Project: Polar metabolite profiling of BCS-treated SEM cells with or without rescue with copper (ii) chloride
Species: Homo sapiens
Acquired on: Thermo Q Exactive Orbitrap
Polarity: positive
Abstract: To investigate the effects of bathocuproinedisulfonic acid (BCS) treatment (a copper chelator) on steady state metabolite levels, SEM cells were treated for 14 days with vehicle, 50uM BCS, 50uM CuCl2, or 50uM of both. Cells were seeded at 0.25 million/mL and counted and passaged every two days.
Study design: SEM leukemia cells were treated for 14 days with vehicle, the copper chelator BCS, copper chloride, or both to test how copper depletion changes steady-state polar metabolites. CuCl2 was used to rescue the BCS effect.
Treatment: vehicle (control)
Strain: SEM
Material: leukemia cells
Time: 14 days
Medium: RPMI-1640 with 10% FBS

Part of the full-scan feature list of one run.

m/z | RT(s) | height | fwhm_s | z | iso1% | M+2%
297.003 | 642 | 8.8e4 | 9 | - | - | -
413.265 | 642 | 7.0e4 | 20 | - | - | -
299.037 | 642 | 6.7e4 | 32 | - | - | -
371.057 | 642 | 6.4e4 | 35 | - | - | -
359.013 | 642 | 6.3e4 | 11 | - | - | -
495.075 | 642 | 6.2e4 | 6 | - | - | -
252.049 | 642 | 6.0e4 | 26 | - | - | -
169.097 | 642 | 5.9e4 | 29 | - | - | -
264.071 | 642 | 5.7e4 | 23 | - | - | -
204.123 | 642 | 5.6e4 | 217 | - | - | -
434.934 | 642 | 5.4e4 | 11 | - | - | -
223.075 | 643 | 4.9e5 | 17 | - | - | -
150.998 | 643 | 2.8e5 | 20 | - | - | -
262.139 | 643 | 2.7e5 | 12 | - | - | -
184.049 | 643 | 2.5e5 | 12 | - | - | -
245.026 | 643 | 2.2e5 | 12 | - | - | -
230.027 | 643 | 1.5e5 | 12 | - | - | -
283.018 | 643 | 1.4e5 | 12 | - | - | -
161.056 | 643 | 9.5e4 | 17 | - | - | -
381.050 | 643 | 9.0e4 | 11 | - | - | -
405.198 | 643 | 5.4e4 | 21 | - | - | -
236.113 | 643 | 5.4e4 | 6 | - | - | -
304.161 | 645 | 2.0e5 | 12 | - | - | -
449.089 | 645 | 8.1e4 | 39 | - | - | -
272.038 | 645 | 6.9e4 | 18 | - | - | -
363.031 | 645 | 6.1e4 | 6 | - | - | -
347.057 | 646 | 2.1e5 | 14 | - | - | -
342.102 | 646 | 9.0e4 | 18 | - | - | -
337.061 | 646 | 6.6e4 | 8 | - | - | -
267.050 | 646 | 5.7e4 | 6 | - | - | -
178.993 | 648 | 1.9e5 | 9 | - | - | -
283.042 | 648 | 1.2e5 | 23 | - | - | -
868.132 | 648 | 1.1e5 | 9 | - | - | -
305.047 | 648 | 6.8e4 | 24 | - | - | -
222.040 | 649 | 7.8e4 | 12 | - | - | -
447.067 | 651 | 8.2e4 | 6 | - | - | -
142.948 | 651 | 8.2e4 | 14 | - | - | -
171.005 | 652 | 1.1e5 | 12 | - | - | -
389.129 | 652 | 7.1e4 | 11 | - | - | -
396.914 | 652 | 5.7e4 | 15 | - | - | -
276.155 | 654 | 1.5e5 | 12 | - | - | -
327.031 | 654 | 6.0e4 | 11 | - | - | -
192.987 | 654 | 5.5e4 | 8 | - | - | -
389.069 | 655 | 5.9e4 | 41 | - | - | -
205.082 | 657 | 1.6e5 | 12 | - | - | -
329.097 | 658 | 7.4e4 | 8 | - | - | -
165.051 | 658 | 7.1e4 | 17 | - | - | -
359.058 | 658 | 6.8e4 | 41 | - | - | -
254.175 | 658 | 5.6e4 | 51 | - | - | -
252.993 | 660 | 6.8e5 | 11 | 1 | 8 | -
181.008 | 660 | 4.9e5 | 11 | - | - | -
273.037 | 660 | 2.7e5 | 14 | - | - | -
271.042 | 660 | 2.3e5 | 11 | - | - | -
482.996 | 660 | 2.3e5 | 11 | - | - | -
268.967 | 660 | 1.6e5 | 11 | - | - | -
204.050 | 660 | 1.5e5 | 11 | - | - | -
313.029 | 660 | 1.2e5 | 11 | - | - | -
196.982 | 660 | 8.4e4 | 8 | - | - | -
414.950 | 660 | 7.5e4 | 8 | - | - | -
194.066 | 660 | 6.8e4 | 35 | - | - | -
297.021 | 660 | 6.7e4 | 11 | - | - | -
476.978 | 660 | 6.5e4 | 8 | - | - | -
162.998 | 660 | 6.3e4 | 6 | - | - | -
263.054 | 660 | 5.9e4 | 15 | - | - | -
274.975 | 660 | 5.6e4 | 6 | - | - | -
249.060 | 661 | 4.3e5 | 11 | - | - | -
336.023 | 661 | 2.6e5 | 61 | - | - | -
276.071 | 661 | 2.4e5 | 15 | - | - | -
219.050 | 661 | 1.8e5 | 11 | - | - | -
431.100 | 661 | 1.7e5 | 20 | - | - | -
335.058 | 661 | 1.1e5 | 11 | - | - | -
224.077 | 661 | 1.1e5 | 39 | - | - | -
454.997 | 661 | 8.8e4 | 8 | - | - | -
408.005 | 661 | 8.5e4 | 9 | - | - | -
338.034 | 661 | 7.2e4 | 15 | - | - | -
200.041 | 661 | 6.9e4 | 6 | - | - | -
184.081 | 661 | 6.7e4 | 21 | - | - | -
118.123 | 661 | 5.7e4 | 450 | - | - | -
218.066 | 661 | 5.6e4 | 15 | - | - | -
228.050 | 663 | 6.0e5 | 9 | - | - | -
136.062 | 663 | 5.8e5 | 59 | - | - | -
260.076 | 663 | 2.3e5 | 39 | - | - | -
246.985 | 663 | 2.2e5 | 11 | - | - | -
319.063 | 663 | 2.0e5 | 35 | - | - | -
274.056 | 663 | 1.6e5 | 12 | - | - | -
275.040 | 663 | 1.3e5 | 14 | - | - | -
203.055 | 663 | 1.2e5 | 21 | - | - | -
259.045 | 663 | 1.1e5 | 17 | - | - | -
330.102 | 663 | 1.0e5 | 9 | - | - | -
287.037 | 663 | 9.9e4 | 27 | - | - | -
330.028 | 663 | 9.4e4 | 10 | - | - | -
147.080 | 663 | 8.7e4 | 79 | - | - | -
219.057 | 663 | 7.6e4 | 112 | - | - | -
184.067 | 663 | 7.5e4 | 6 | - | - | -
231.050 | 663 | 7.1e4 | 15 | - | - | -
155.034 | 663 | 6.6e4 | 15 | - | - | -
210.061 | 664 | 5.9e5 | 12 | - | - | -
589.042 | 664 | 4.7e5 | 13 | 1 | 18 | -
226.056 | 664 | 2.5e5 | 10 | - | - | -
759.968 | 664 | 2.1e5 | 18 | 1 | 36 | -
